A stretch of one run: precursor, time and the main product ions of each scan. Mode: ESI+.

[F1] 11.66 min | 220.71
MZ	I(rel)
160.060	82
160.965	99
162.133	79
174.101	186
175.067	226
175.979	128
177.034	128
178.072	289
179.096	150
191.963	153
193.022	144
202.013	833
203.013	999
203.998	76

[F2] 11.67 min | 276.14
MZ	I(rel)
214.208	64
215.212	100
216.185	131
220.147	93
230.168	104
231.112	56
232.054	173
234.058	48
240.134	74
244.261	61
246.055	50
248.127	148
258.051	999
259.020	161

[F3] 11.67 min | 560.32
MZ	I(rel)
261.217	81
327.142	50
437.359	70
481.217	50
498.198	50
506.144	57
515.212	57
516.209	150
523.859	69
524.365	111
525.135	305
537.833	58
542.182	805
543.220	999

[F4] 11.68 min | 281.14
MZ	I(rel)
206.917	30
219.095	44
221.119	55
223.126	41
234.059	30
235.227	147
237.005	53
239.009	36
245.080	114
249.053	33
253.088	91
262.292	128
263.112	999
263.992	41

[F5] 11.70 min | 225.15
MZ	I(rel)
108.889	146
123.113	93
137.120	51
142.039	107
149.062	75
164.947	202
166.992	476
178.987	119
181.045	67
183.060	93
189.113	138
197.113	59
207.004	999
207.979	64

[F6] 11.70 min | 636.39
MZ	I(rel)
491.514	36
533.390	37
574.324	63
582.172	49
591.098	47
592.271	61
593.133	103
600.279	188
600.955	79
606.295	48
618.238	999
619.138	599
627.066	79
627.721	93

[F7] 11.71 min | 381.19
MZ	I(rel)
281.119	29
291.250	26
319.218	41
321.024	50
335.098	163
336.135	58
337.189	141
345.053	138
349.168	52
351.278	37
353.118	66
363.118	999
364.194	161
372.319	35

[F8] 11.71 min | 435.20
MZ	I(rel)
309.277	44
370.715	37
373.264	58
375.126	52
381.184	52
389.125	125
390.102	88
391.337	133
398.995	215
403.146	40
407.126	41
416.339	186
417.178	999
418.059	231

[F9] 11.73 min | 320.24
MZ	I(rel)
102.967	35
156.114	442
158.137	54
174.124	181
216.073	999
218.103	206
260.179	574
274.170	71
275.201	54
278.205	769
284.129	46
292.153	36
302.073	648
303.025	129

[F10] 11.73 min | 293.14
MZ	I(rel)
204.990	40
229.076	39
231.120	36
233.158	61
234.091	38
247.146	201
248.083	44
249.176	99
251.134	41
257.064	91
265.264	45
274.196	226
275.054	999
275.989	58

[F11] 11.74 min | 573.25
MZ	I(rel)
493.267	70
510.242	72
511.237	110
513.237	61
527.117	80
528.190	137
529.290	187
537.095	192
538.220	107
540.842	73
554.339	267
555.096	999
556.183	336
563.952	140

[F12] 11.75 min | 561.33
MZ	I(rel)
283.128	37
350.364	40
394.186	83
497.033	40
499.198	62
516.427	49
517.228	109
525.029	190
526.192	74
529.153	44
530.211	43
542.206	43
543.164	944
544.140	999

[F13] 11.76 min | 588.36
MZ	I(rel)
239.133	162
261.079	79
283.097	77
305.130	129
349.171	356
393.150	266
528.315	68
543.139	640
544.271	126
552.093	126
553.080	177
570.143	999
571.249	402
578.884	187

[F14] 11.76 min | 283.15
MZ	I(rel)
177.099	37
183.005	41
189.074	43
207.188	80
211.183	69
224.984	39
237.167	226
239.162	107
240.201	45
247.194	169
251.079	53
255.077	66
265.070	999
266.095	84

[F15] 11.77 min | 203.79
MZ	I(rel)
125.923	259
138.051	72
143.037	72
144.971	81
159.050	77
161.079	217
161.987	193
167.968	152
173.796	53
175.113	386
176.071	301
185.021	448
186.013	999
187.174	108

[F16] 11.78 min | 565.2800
MZ	I(rel)
345.127	198
389.185	267
390.284	53
433.239	59
477.198	136
511.157	53
519.193	107
521.000	69
529.095	175
530.131	113
546.235	269
547.197	999
548.128	150
556.126	67

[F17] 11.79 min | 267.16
MZ	I(rel)
197.044	55
205.145	33
207.119	87
209.089	193
213.042	29
217.189	32
221.103	134
222.033	27
223.166	84
225.179	31
231.050	168
239.032	69
249.060	999
249.976	160

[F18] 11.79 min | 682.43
MZ	I(rel)
610.374	50
618.312	62
619.581	53
620.274	121
621.103	50
638.233	177
639.206	58
646.273	137
647.025	128
664.101	999
664.736	121
665.298	289
666.016	68
672.718	57

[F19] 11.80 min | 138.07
MZ	I(rel)
66.914	58
81.930	134
96.027	999
96.868	905
109.934	519
111.096	94
119.938	730
121.076	140
123.084	284

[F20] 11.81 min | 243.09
MZ	I(rel)
172.045	999
197.089	94
197.999	646
198.992	29
200.017	845
200.824	41
207.146	42
211.117	42
215.093	58
215.995	165
224.148	58
225.013	374
226.042	412
227.976	25

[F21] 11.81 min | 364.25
MZ	I(rel)
140.071	241
179.124	93
207.053	74
304.216	80
318.203	145
319.066	122
320.306	150
321.183	39
327.138	34
328.182	116
329.185	80
332.201	73
346.138	999
347.099	399

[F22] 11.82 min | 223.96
MZ	I(rel)
149.042	70
163.033	114
165.020	174
166.101	101
167.086	66
176.992	159
178.087	99
181.073	91
182.115	135
183.021	102
195.119	84
205.064	999
205.949	612
206.973	191

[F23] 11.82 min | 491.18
MZ	I(rel)
356.954	39
412.427	26
428.235	34
429.120	81
432.294	40
444.693	47
446.387	47
447.234	150
455.171	158
459.271	29
472.375	180
473.149	999
474.158	139
481.807	61

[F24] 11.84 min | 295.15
MZ	I(rel)
139.924	21
203.071	29
231.151	87
235.089	40
249.058	241
250.149	42
251.163	31
252.991	31
259.042	121
263.195	39
267.200	46
276.209	61
277.000	999
278.058	94

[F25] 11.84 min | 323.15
MZ	I(rel)
148.066	89
192.116	49
245.109	29
263.114	63
277.114	134
278.091	40
279.107	85
281.100	32
286.983	145
291.061	35
295.169	59
304.160	29
305.086	999
306.125	137

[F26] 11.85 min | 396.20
MZ	I(rel)
314.202	47
333.100	101
334.060	51
336.349	59
342.281	34
350.185	124
351.171	86
352.151	156
360.183	112
360.919	113
368.169	49
377.260	38
378.148	999
379.081	427

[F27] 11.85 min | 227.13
MZ	I(rel)
143.016	286
144.937	329
167.022	65
181.115	112
182.154	39
183.056	44
185.025	61
191.116	100
198.044	35
199.081	157
209.082	999
210.101	90
217.930	34
218.747	34

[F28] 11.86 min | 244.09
MZ	I(rel)
168.189	51
172.015	708
173.074	999
198.060	640
198.981	892
200.041	467
200.952	727
202.156	41
216.098	314
217.129	179
223.251	39
225.220	67
225.962	506
227.026	527

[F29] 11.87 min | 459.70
MZ	I(rel)
397.223	46
400.141	48
406.308	42
413.044	70
414.201	101
415.096	75
416.262	143
423.158	131
424.239	155
431.223	45
441.141	999
442.080	802
443.096	86
450.659	86

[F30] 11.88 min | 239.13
MZ	I(rel)
133.005	65
165.011	32
175.067	42
177.040	35
179.136	98
181.185	58
193.057	164
194.929	63
196.931	84
203.047	86
206.882	41
211.145	161
221.068	999
222.061	95

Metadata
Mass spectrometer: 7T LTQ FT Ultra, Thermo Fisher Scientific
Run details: method: reverse phase LC, positive ESI, FT-ICR; run type: pooled QC
Data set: MetaboLights MTBLS281 - GNPS Sponge exhalent seawater contains a unique chemical profile of dissolved organic matter
